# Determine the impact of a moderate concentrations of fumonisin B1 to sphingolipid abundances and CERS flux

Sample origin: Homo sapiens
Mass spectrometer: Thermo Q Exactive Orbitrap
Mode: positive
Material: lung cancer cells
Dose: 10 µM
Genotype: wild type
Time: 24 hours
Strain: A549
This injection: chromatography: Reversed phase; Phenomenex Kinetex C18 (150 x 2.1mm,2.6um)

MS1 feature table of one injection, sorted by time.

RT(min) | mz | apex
12.81 | 874.653 | 2.5e5
12.81 | 725.165 | 1.9e5
12.81 | 927.823 | 1.9e5
12.82 | 1460.143 | 4.5e5
12.82 | 643.530 | 3.9e5
12.82 | 936.803 | 2.7e5
12.82 | 782.285 | 2.4e5
12.82 | 768.531 | 2.3e5
12.82 | 824.556 | 2.2e5
12.82 | 1482.126 | 1.9e5
12.82 | 1510.159 | 1.8e5
12.82 | 941.684 | 1.7e5
12.82 | 960.892 | 1.6e5
12.82 | 903.681 | 1.6e5
12.82 | 857.680 | 1.5e5
12.83 | 878.667 | 4.8e5
12.83 | 639.572 | 3.5e5
12.84 | 802.574 | 8.6e5
12.84 | 910.310 | 2.2e5
12.84 | 815.553 | 2.0e5
12.84 | 625.520 | 1.7e5
12.85 | 825.685 | 9.2e5
12.85 | 480.514 | 8.7e5
12.85 | 1194.067 | 8.5e5
12.85 | 602.567 | 6.0e5
12.85 | 586.546 | 5.9e5
12.85 | 754.563 | 5.6e5
12.85 | 607.522 | 3.6e5
12.85 | 940.680 | 2.6e5
12.85 | 331.315 | 2.0e5
12.85 | 849.620 | 1.9e5
12.86 | 624.502 | 8.6e5
12.86 | 567.529 | 7.2e5
12.86 | 563.504 | 4.9e5
12.86 | 598.541 | 4.5e5
12.86 | 1189.111 | 3.3e5
12.86 | 855.696 | 2.0e5
12.86 | 615.572 | 1.9e5
12.86 | 1136.805 | 4.6e5
12.86 | 827.693 | 4.1e5
12.86 | 767.660 | 3.2e5
12.86 | 847.667 | 1.6e5
12.86 | 592.576 | 1.6e5
12.86 | 836.653 | 1.6e5
12.87 | 784.667 | 9.1e5
12.87 | 806.648 | 4.5e5
12.87 | 768.663 | 4.2e5
12.87 | 766.656 | 3.8e5
12.87 | 1158.787 | 2.6e5
12.87 | 601.520 | 2.5e5
12.87 | 641.512 | 2.1e5
12.87 | 754.693 | 1.5e5
12.88 | 636.556 | 3.7e5
12.88 | 750.734 | 2.3e5
12.89 | 732.591 | 8.1e5
12.89 | 820.584 | 4.3e5
12.89 | 591.572 | 3.3e5
12.89 | 759.600 | 2.4e5
12.89 | 362.217 | 1.6e5
12.90 | 657.582 | 4.9e5
12.90 | 939.551 | 4.1e5
12.90 | 696.666 | 2.9e5
12.90 | 886.787 | 2.5e5
12.90 | 812.594 | 1.8e5
12.91 | 804.592 | 7.3e5
12.91 | 850.629 | 5.1e5
12.91 | 784.614 | 3.2e5
12.91 | 867.610 | 2.4e5
12.91 | 717.677 | 1.5e5
12.92 | 846.637 | 1.3e6
12.92 | 916.679 | 7.7e5
12.92 | 834.671 | 5.3e5
12.92 | 832.665 | 4.3e5
12.92 | 752.714 | 2.8e5
12.92 | 902.343 | 2.4e5
12.92 | 826.688 | 2.1e5
12.92 | 733.707 | 1.7e5
12.93 | 812.689 | 1.4e6
12.93 | 990.746 | 8.0e5
12.93 | 810.755 | 6.0e5
12.93 | 839.661 | 3.2e5
12.93 | 630.619 | 3.1e5
12.93 | 803.693 | 1.2e6
12.93 | 810.683 | 1.1e6
12.93 | 794.677 | 7.4e5
12.93 | 802.690 | 5.8e5
12.93 | 827.630 | 4.5e5
12.93 | 632.625 | 3.9e5
12.93 | 956.578 | 3.6e5
12.93 | 750.594 | 2.3e5
12.93 | 823.664 | 2.1e5
12.93 | 749.590 | 1.6e5
12.93 | 648.630 | 1.6e5
12.93 | 640.318 | 1.5e5
12.94 | 888.646 | 6.6e5
12.94 | 792.671 | 3.9e5
12.94 | 793.674 | 3.6e5
12.94 | 600.520 | 3.3e5
12.94 | 1012.728 | 3.2e5
12.95 | 826.625 | 4.1e5
12.95 | 371.316 | 3.9e5
12.95 | 793.643 | 3.1e5
12.95 | 1600.349 | 3.1e5
12.95 | 1231.008 | 2.7e5
12.96 | 756.591 | 1.8e6
12.96 | 698.255 | 1.2e6
12.96 | 762.636 | 3.8e5
12.96 | 828.694 | 2.3e5
12.96 | 1545.261 | 1.7e5
12.97 | 821.734 | 8.3e5
12.97 | 852.646 | 7.0e5
12.97 | 1602.355 | 6.4e5
12.97 | 840.683 | 3.2e5
12.97 | 1596.280 | 3.1e5
12.97 | 1569.262 | 2.4e5
12.97 | 636.620 | 2.4e5
12.97 | 1603.305 | 2.3e5
12.97 | 639.572 | 2.0e5
12.97 | 1572.277 | 1.7e5
12.98 | 1077.310 | 8.8e5
12.98 | 634.613 | 3.7e5
12.98 | 1601.352 | 3.4e5
12.98 | 837.172 | 2.9e5
12.98 | 770.606 | 2.8e5
12.98 | 1605.315 | 2.6e5
12.98 | 776.593 | 2.0e5
12.98 | 828.589 | 2.0e5
12.98 | 427.323 | 1.8e5
12.98 | 697.669 | 1.5e5
12.99 | 1628.370 | 1.6e6
12.99 | 853.648 | 1.3e6
12.99 | 1626.365 | 8.5e5
12.99 | 1060.284 | 8.5e5
12.99 | 860.697 | 3.9e5
12.99 | 762.592 | 3.4e5
12.99 | 1649.346 | 2.6e5
12.99 | 843.696 | 2.2e5
12.99 | 812.617 | 1.2e6
12.99 | 1369.385 | 1.1e6
12.99 | 796.666 | 1.1e6
12.99 | 506.530 | 1.0e6
12.99 | 1635.423 | 3.1e5
12.99 | 1243.010 | 2.7e5
12.99 | 1593.266 | 2.1e5
12.99 | 792.568 | 1.9e5
12.99 | 606.626 | 1.6e5
13.00 | 851.641 | 1.1e6
13.00 | 870.635 | 3.7e5
13.00 | 869.674 | 2.9e5
13.00 | 778.600 | 2.3e5
13.00 | 748.543 | 2.2e5
13.00 | 1232.016 | 2.1e5
13.01 | 800.655 | 1.6e6
13.01 | 1368.385 | 7.4e5
13.01 | 861.702 | 2.0e5
13.01 | 1442.327 | 1.9e5
13.01 | 919.677 | 1.6e5
13.01 | 734.527 | 1.5e5
13.02 | 591.621 | 1.3e6
13.02 | 1462.303 | 4.6e5
13.02 | 1373.382 | 3.9e5
13.03 | 608.625 | 1.8e6
13.03 | 626.636 | 1.1e6
13.03 | 1276.258 | 6.5e5
13.03 | 665.598 | 4.1e5
13.03 | 1254.277 | 2.6e5
13.03 | 579.621 | 2.5e5
13.03 | 1406.183 | 2.1e5
13.03 | 834.601 | 1.6e5
13.04 | 313.274 | 1.5e6
13.04 | 648.618 | 4.8e5
13.04 | 607.470 | 2.5e5
13.05 | 895.633 | 4.3e5
13.05 | 1218.132 | 3.9e5
13.05 | 879.669 | 1.7e5
13.06 | 691.528 | 2.0e5
13.06 | 669.547 | 1.8e5
13.06 | 851.780 | 1.8e5
13.06 | 806.608 | 8.2e5
13.06 | 801.658 | 7.8e5
13.06 | 686.572 | 4.7e5
13.07 | 633.582 | 8.3e5
13.07 | 796.584 | 6.8e5
13.07 | 854.665 | 5.8e5
13.07 | 893.626 | 3.5e5
13.07 | 828.589 | 2.2e5
13.08 | 891.821 | 5.4e5
13.08 | 910.787 | 3.1e5
13.08 | 792.709 | 3.1e5
13.08 | 517.447 | 2.1e5
13.08 | 920.646 | 1.7e5
13.08 | 874.670 | 1.7e5
13.08 | 818.225 | 1.5e5
13.09 | 941.743 | 3.3e5
13.09 | 854.604 | 2.2e5
13.09 | 895.774 | 1.6e5
13.10 | 744.591 | 5.1e5
13.10 | 869.700 | 1.5e5
13.10 | 786.683 | 1.5e5
13.11 | 475.415 | 1.5e5
13.12 | 579.583 | 5.9e5
13.12 | 1130.297 | 3.7e5
13.12 | 895.633 | 2.7e5
13.12 | 725.398 | 1.5e5
13.13 | 866.724 | 8.1e5
13.13 | 786.638 | 2.5e5
13.13 | 553.460 | 2.1e5
13.13 | 832.717 | 1.8e5
13.13 | 548.504 | 1.3e6
13.13 | 830.710 | 2.1e5
13.14 | 940.740 | 4.7e5
13.14 | 1132.296 | 3.2e5
13.14 | 974.750 | 1.6e5
13.14 | 915.666 | 1.6e5
13.15 | 1008.897 | 2.0e5
13.15 | 693.638 | 1.8e5
13.15 | 815.554 | 1.6e5
13.16 | 794.643 | 3.2e5
13.17 | 861.683 | 5.1e5
13.17 | 843.713 | 2.6e5
13.18 | 890.818 | 8.3e5
13.18 | 692.635 | 3.0e5
13.18 | 798.684 | 2.8e5
13.18 | 494.530 | 2.3e5
13.19 | 339.290 | 1.8e6
13.19 | 800.618 | 1.7e6
13.19 | 633.486 | 7.4e5
13.19 | 659.598 | 3.7e5
13.19 | 595.530 | 3.6e5
13.19 | 1212.036 | 3.4e5
13.19 | 712.588 | 2.5e5
13.19 | 820.663 | 2.1e5
13.19 | 804.649 | 1.7e5
13.19 | 919.717 | 1.7e5
13.19 | 904.825 | 1.6e5
13.19 | 780.672 | 1.6e5
13.20 | 800.689 | 3.5e5
13.20 | 822.599 | 3.3e5
13.20 | 836.721 | 1.9e5
13.20 | 880.621 | 1.9e5
13.20 | 832.623 | 1.6e5
13.20 | 811.668 | 1.0e6
13.20 | 845.674 | 4.0e5
13.20 | 628.603 | 2.7e5
13.20 | 738.735 | 2.1e5
13.21 | 872.652 | 2.3e5
13.21 | 646.614 | 1.8e5
13.21 | 1002.851 | 1.6e5
13.23 | 864.646 | 1.6e6
13.23 | 903.742 | 6.1e5
13.25 | 788.654 | 3.3e5
13.25 | 1070.330 | 2.1e5
13.26 | 804.590 | 4.6e5
13.26 | 880.680 | 2.6e5
13.26 | 830.665 | 1.7e5
13.26 | 846.599 | 1.6e5
13.27 | 824.618 | 8.5e5
13.27 | 622.605 | 1.8e5
13.27 | 683.598 | 1.6e5
13.27 | 823.667 | 1.7e6
13.27 | 969.732 | 2.1e5
13.27 | 940.835 | 2.0e5
13.27 | 881.625 | 2.0e5
13.28 | 854.682 | 1.1e6
13.28 | 1299.133 | 3.5e5
13.28 | 871.658 | 1.7e5
13.29 | 654.598 | 7.3e5
13.29 | 668.646 | 3.2e5
13.29 | 867.650 | 2.1e5
13.29 | 913.643 | 1.7e5
13.30 | 332.321 | 1.5e6
13.30 | 676.533 | 1.1e6
13.30 | 1658.387 | 3.5e5
13.30 | 917.684 | 3.5e5
13.30 | 806.702 | 2.4e5
13.30 | 1293.174 | 1.5e5
13.31 | 1298.130 | 4.1e5
13.31 | 637.571 | 3.6e5
13.31 | 619.560 | 2.3e5
13.31 | 804.650 | 1.8e5
13.31 | 782.285 | 1.8e5
13.31 | 649.519 | 1.6e5
13.31 | 1003.774 | 1.5e5
13.32 | 630.619 | 6.3e5
13.32 | 659.553 | 4.0e5
13.32 | 667.644 | 2.8e5
13.32 | 732.591 | 2.4e5
13.32 | 1488.247 | 2.3e5
13.32 | 1678.361 | 1.9e5
13.32 | 619.622 | 1.8e5
13.32 | 685.614 | 1.5e5
13.33 | 998.819 | 9.4e5
13.33 | 868.656 | 4.8e5
13.33 | 666.640 | 3.9e5
13.33 | 904.746 | 3.5e5
13.33 | 754.693 | 2.2e5
13.33 | 355.070 | 1.8e5
13.33 | 911.637 | 1.6e5
13.34 | 866.648 | 3.7e5
13.34 | 857.713 | 3.0e5
13.34 | 860.722 | 2.0e5
13.34 | 671.562 | 1.5e5
13.34 | 853.170 | 1.5e5
13.34 | 643.528 | 1.2e6
13.34 | 850.634 | 8.6e5
13.34 | 1237.343 | 3.6e5
13.34 | 826.635 | 3.4e5
13.34 | 808.623 | 2.5e5
13.34 | 886.787 | 2.4e5
13.35 | 873.268 | 2.1e5
13.35 | 628.539 | 1.8e5
13.35 | 793.713 | 1.8e5
13.35 | 689.592 | 1.8e5
13.35 | 659.502 | 1.7e5
13.35 | 872.616 | 1.7e5
13.35 | 910.639 | 1.5e5
13.36 | 952.835 | 9.5e5
13.36 | 999.822 | 6.8e5
13.36 | 849.683 | 6.4e5
13.36 | 859.718 | 2.9e5
13.36 | 736.755 | 2.9e5
13.36 | 827.674 | 2.3e5
13.36 | 858.715 | 2.3e5
13.36 | 741.711 | 2.3e5
13.37 | 662.573 | 1.0e6
13.37 | 856.715 | 4.1e5
13.37 | 854.709 | 3.3e5
13.38 | 645.547 | 3.5e5
13.38 | 341.305 | 2.5e5
13.38 | 838.706 | 1.6e5
13.39 | 667.528 | 5.5e5
13.39 | 876.689 | 2.7e5
13.39 | 887.790 | 1.6e5
13.40 | 957.790 | 1.6e5
13.40 | 914.663 | 3.8e5
13.40 | 600.557 | 2.7e5
13.41 | 1442.405 | 5.4e5
13.41 | 565.520 | 3.4e5
13.41 | 605.513 | 1.7e5
13.41 | 942.697 | 1.6e5
13.42 | 950.809 | 1.4e6
13.42 | 890.663 | 5.7e5
13.42 | 828.641 | 2.4e5
13.44 | 838.671 | 1.8e5
13.45 | 953.758 | 7.4e5
13.45 | 830.666 | 6.8e5
13.45 | 891.666 | 3.5e5
13.45 | 820.659 | 2.0e5
13.46 | 617.588 | 2.6e5
13.46 | 646.614 | 2.1e5
13.46 | 802.571 | 1.7e5
13.47 | 780.589 | 5.3e5
13.47 | 792.781 | 1.8e5
13.48 | 615.581 | 1.4e6
13.48 | 310.310 | 3.2e5
13.48 | 717.713 | 2.0e5
13.48 | 1267.205 | 2.0e5
13.49 | 776.654 | 7.7e5
13.49 | 972.803 | 6.8e5
13.49 | 734.739 | 1.9e5
13.49 | 940.678 | 1.8e5
13.50 | 647.574 | 1.6e6
13.51 | 918.696 | 1.2e6
13.51 | 1417.369 | 2.0e5
13.51 | 822.636 | 1.7e5
13.52 | 642.619 | 1.7e6
13.52 | 800.654 | 1.2e6
13.52 | 794.688 | 1.1e6
13.52 | 634.641 | 7.5e5
13.52 | 951.813 | 3.5e5
13.52 | 652.652 | 2.0e5
13.52 | 852.660 | 1.8e5
13.52 | 808.659 | 1.6e5
13.53 | 796.694 | 1.7e6
13.53 | 1268.208 | 2.3e5
13.53 | 1450.258 | 1.9e5
13.53 | 570.542 | 1.7e5
13.53 | 592.539 | 1.7e5
13.54 | 1250.130 | 1.3e6
13.54 | 630.598 | 9.9e5
13.54 | 772.274 | 7.9e5
13.54 | 614.577 | 7.6e5
13.54 | 556.535 | 6.4e5
13.54 | 632.634 | 5.1e5
13.54 | 973.806 | 5.0e5
13.54 | 626.572 | 4.0e5
13.54 | 980.856 | 3.2e5
13.54 | 1261.145 | 3.0e5
13.54 | 343.315 | 2.5e5
13.54 | 760.623 | 2.3e5
13.54 | 629.552 | 2.1e5
13.54 | 1256.189 | 1.9e5
13.54 | 962.908 | 1.5e5
13.54 | 652.533 | 1.3e6
13.54 | 856.680 | 1.1e6
13.54 | 1245.174 | 4.9e5
13.54 | 730.649 | 3.9e5
13.54 | 1455.373 | 3.5e5
13.54 | 727.701 | 2.7e5
13.54 | 694.518 | 2.3e5
